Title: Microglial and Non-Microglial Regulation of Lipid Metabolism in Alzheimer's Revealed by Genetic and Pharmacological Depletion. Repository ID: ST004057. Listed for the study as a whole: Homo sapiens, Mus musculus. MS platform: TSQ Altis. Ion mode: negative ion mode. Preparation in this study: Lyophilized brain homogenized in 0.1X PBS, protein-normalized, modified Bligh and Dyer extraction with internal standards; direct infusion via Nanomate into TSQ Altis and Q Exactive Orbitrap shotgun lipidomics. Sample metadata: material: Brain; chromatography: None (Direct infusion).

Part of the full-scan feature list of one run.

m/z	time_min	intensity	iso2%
628.7	0.20	8.6e4	-
697.7	0.20	8.1e4	-
690.5	0.20	7.9e4	-
824.9	0.20	7.6e4	-
623.7	0.20	7.5e4	-
919.0	0.20	7.4e4	-
968.0	0.20	6.9e4	-
758.3	0.20	6.9e4	-
966.9	0.20	6.7e4	-
626.1	0.20	6.7e4	-
648.4	0.20	6.0e4	-
993.5	0.20	5.5e4	-
806.5	0.21	1.5e5	-
783.4	0.21	1.0e5	-
812.8	0.21	1.0e5	-
700.2	0.21	1.0e5	-
774.0	0.21	9.8e4	-
720.1	0.21	8.7e4	-
663.2	0.21	8.2e4	-
672.0	0.21	8.2e4	-
641.3	0.21	8.1e4	-
850.1	0.21	7.8e4	-
929.5	0.21	7.6e4	-
655.6	0.21	7.6e4	-
669.9	0.21	7.6e4	-
691.3	0.21	7.1e4	-
737.1	0.21	7.0e4	-
636.0	0.21	6.3e4	-
900.9	0.21	5.7e4	-
726.9	0.23	1.3e5	-
888.6	0.23	1.2e5	-
756.9	0.23	9.1e4	-
819.0	0.23	9.0e4	-
828.8	0.23	9.0e4	-
784.7	0.23	9.0e4	-
754.8	0.23	8.9e4	-
712.0	0.23	8.7e4	-
878.3	0.23	8.6e4	-
850.9	0.23	8.4e4	-
805.1	0.23	8.2e4	-
924.2	0.23	7.9e4	-
771.3	0.23	7.9e4	-
996.1	0.23	7.4e4	-
934.6	0.23	7.4e4	-
616.7	0.23	7.3e4	-
978.1	0.23	7.1e4	-
852.2	0.23	7.0e4	-
616.0	0.23	6.8e4	-
991.8	0.23	5.1e4	-
608.5	0.23	4.1e4	-
796.3	0.24	1.4e5	-
738.4	0.24	1.2e5	-
701.6	0.24	1.0e5	-
886.2	0.24	9.1e4	-
672.6	0.24	8.8e4	-
676.9	0.24	8.7e4	-
730.3	0.24	8.5e4	-
745.0	0.24	8.5e4	-
631.2	0.24	8.4e4	-
963.6	0.24	8.3e4	-
858.0	0.24	8.2e4	-
785.8	0.24	8.0e4	-
624.0	0.24	7.1e4	-
966.4	0.24	6.8e4	-
633.9	0.24	6.5e4	-
683.5	0.24	6.5e4	-
979.9	0.24	6.3e4	-
977.0	0.24	6.1e4	-
864.1	0.24	5.7e4	-
837.1	0.25	1.2e5	-
684.5	0.25	1.2e5	-
860.3	0.25	1.1e5	-
772.2	0.25	9.6e4	-
614.5	0.25	8.6e4	-
609.6	0.25	8.5e4	-
783.9	0.25	8.2e4	-
813.6	0.25	8.1e4	-
717.3	0.25	8.1e4	-
782.0	0.25	7.9e4	-
760.8	0.25	7.9e4	-
733.7	0.25	7.9e4	-
989.1	0.25	7.7e4	-
981.5	0.25	7.0e4	-
611.8	0.25	6.9e4	-
650.6	0.25	6.7e4	-
955.8	0.25	5.3e4	-
907.2	0.25	4.5e4	-
762.0	0.27	1.4e5	-
811.4	0.27	1.1e5	-
760.3	0.27	1.0e5	-
782.9	0.27	1.0e5	-
712.7	0.27	9.2e4	-
657.5	0.27	9.1e4	-
908.6	0.27	8.6e4	-
604.5	0.27	7.4e4	-
639.2	0.27	7.3e4	-
629.8	0.27	7.2e4	-
965.9	0.27	6.9e4	-
901.4	0.27	6.7e4	-
913.1	0.27	6.6e4	-
873.4	0.27	6.5e4	-
867.5	0.27	6.4e4	-
999.3	0.27	6.3e4	-
893.4	0.27	5.5e4	-
838.7	0.28	1.1e5	-
673.0	0.28	9.7e4	-
645.0	0.28	9.3e4	-
617.0	0.28	8.9e4	-
603.2	0.28	8.9e4	-
653.6	0.28	8.5e4	-
874.2	0.28	8.2e4	-
664.4	0.28	8.2e4	-
635.2	0.28	7.9e4	-
851.5	0.28	7.7e4	-
662.6	0.28	7.5e4	-
833.8	0.28	7.4e4	-
958.9	0.28	7.4e4	-
651.4	0.28	7.0e4	-
933.1	0.28	6.9e4	-
631.7	0.28	6.5e4	-
943.6	0.28	5.9e4	-
667.6	0.28	5.8e4	-
994.5	0.28	5.4e4	-
642.2	0.28	4.5e4	-
961.1	0.28	4.2e4	-
840.6	0.29	1.5e5	-
711.4	0.29	1.1e5	-
887.7	0.29	1.1e5	-
848.3	0.29	9.9e4	-
601.6	0.29	9.8e4	-
658.3	0.29	9.5e4	-
798.4	0.29	9.4e4	-
926.4	0.29	8.8e4	-
713.5	0.29	7.6e4	-
618.7	0.29	6.8e4	-
949.9	0.29	4.9e4	-
637.4	0.29	4.8e4	-
905.6	0.29	4.5e4	-
701.4	0.31	1.2e5	-
792.1	0.31	1.2e5	-
600.4	0.31	1.2e5	-
739.6	0.31	1.1e5	-
839.5	0.31	1.0e5	-
822.1	0.31	1.0e5	-
807.3	0.31	9.8e4	-
857.0	0.31	8.7e4	-
718.6	0.31	7.2e4	-
997.9	0.31	6.4e4	-
985.4	0.31	6.0e4	-
922.7	0.31	5.8e4	-
948.3	0.31	5.3e4	-
675.5	0.32	9.8e4	-
710.1	0.32	9.4e4	-
811.7	0.32	9.3e4	-
608.8	0.32	8.5e4	-
685.2	0.32	8.3e4	-
614.9	0.32	8.3e4	-
810.0	0.32	7.9e4	-
855.8	0.32	7.9e4	-
979.5	0.32	7.7e4	-
804.2	0.32	7.2e4	-
951.5	0.32	7.1e4	-
880.2	0.32	6.3e4	-
698.5	0.32	6.2e4	-
703.5	0.32	5.9e4	-
808.0	0.32	5.4e4	-
948.6	0.32	5.4e4	-
983.9	0.32	3.8e4	-
809.2	0.33	9.4e4	-
920.5	0.33	8.9e4	-
757.1	0.33	8.4e4	-
706.0	0.33	7.5e4	-
815.0	0.33	7.4e4	-
913.8	0.33	7.4e4	-
853.3	0.33	7.2e4	-
648.8	0.33	7.2e4	-
924.6	0.33	7.0e4	-
935.0	0.33	7.0e4	-
941.3	0.33	7.0e4	-
656.1	0.33	6.4e4	-
603.8	0.33	6.3e4	-
868.0	0.33	6.1e4	-
712.4	0.33	5.6e4	-
888.7	0.35	1.1e5	-
749.5	0.35	1.0e5	-
872.9	0.35	9.4e4	-
610.8	0.35	9.0e4	-
741.7	0.35	8.5e4	-
668.6	0.35	8.3e4	-
660.9	0.35	7.3e4	-
929.0	0.35	7.1e4	-
928.0	0.35	6.8e4	-
954.6	0.35	6.1e4	-
930.3	0.35	4.7e4	-
753.7	0.36	9.8e4	-
787.3	0.36	9.6e4	-
630.8	0.36	8.5e4	-
875.3	0.36	8.3e4	-
785.3	0.36	7.8e4	-
636.9	0.36	7.8e4	-
